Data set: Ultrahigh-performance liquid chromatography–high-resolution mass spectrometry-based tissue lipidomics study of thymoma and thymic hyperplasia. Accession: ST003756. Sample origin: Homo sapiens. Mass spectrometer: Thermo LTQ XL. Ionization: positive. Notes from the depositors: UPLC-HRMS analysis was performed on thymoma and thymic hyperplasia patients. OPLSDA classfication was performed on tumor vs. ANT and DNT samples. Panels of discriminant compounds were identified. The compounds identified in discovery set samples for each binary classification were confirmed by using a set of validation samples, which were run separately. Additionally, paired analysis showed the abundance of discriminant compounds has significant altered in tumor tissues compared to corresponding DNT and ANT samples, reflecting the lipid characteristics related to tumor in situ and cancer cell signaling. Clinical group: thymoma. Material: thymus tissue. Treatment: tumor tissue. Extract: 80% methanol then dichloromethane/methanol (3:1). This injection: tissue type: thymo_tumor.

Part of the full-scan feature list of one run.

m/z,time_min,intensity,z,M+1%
890.572,1.46,1.8e4,1,61
812.540,1.46,1.5e4,-,-
426.466,1.48,4.8e4,1,22
460.268,1.48,4.3e4,1,22
904.550,1.48,1.6e4,1,48
321.289,1.48,1.4e4,-,-
498.353,1.48,1.3e4,1,28
906.567,1.49,2.8e4,-,-
888.556,1.49,1.4e4,1,55
714.468,1.51,1.7e4,1,39
341.315,1.53,1.9e4,1,18
836.599,1.54,6.6e4,1,37
852.594,1.54,5.1e4,1,41
456.403,1.54,3.9e4,1,23
130.158,1.54,1.5e4,-,-
725.518,1.54,1.1e4,2,112
436.340,1.56,2.1e4,-,-
876.593,1.56,1.6e4,-,-
132.101,1.58,1.0e5,-,-
874.577,1.58,2.9e4,1,46
703.504,1.58,1.8e4,2,60
892.588,1.58,1.5e4,1,51
356.326,1.60,4.1e4,1,17
468.343,1.60,2.1e4,1,20
401.384,1.60,1.2e4,1,35
516.423,1.60,1.2e4,1,26
177.033,1.61,1.0e5,-,-
382.342,1.61,5.0e4,1,12
806.552,1.61,4.9e4,1,37
728.483,1.61,1.8e4,1,53
427.399,1.61,1.7e4,1,17
681.492,1.63,2.4e4,2,69
116.143,1.63,2.0e4,-,-
477.378,1.65,8.8e4,1,13
659.480,1.65,3.6e4,2,56
522.435,1.65,1.5e4,1,27
429.404,1.65,1.3e4,-,-
250.956,1.67,3.2e4,-,-
637.466,1.68,3.2e4,2,59
866.607,1.70,1.6e4,1,43
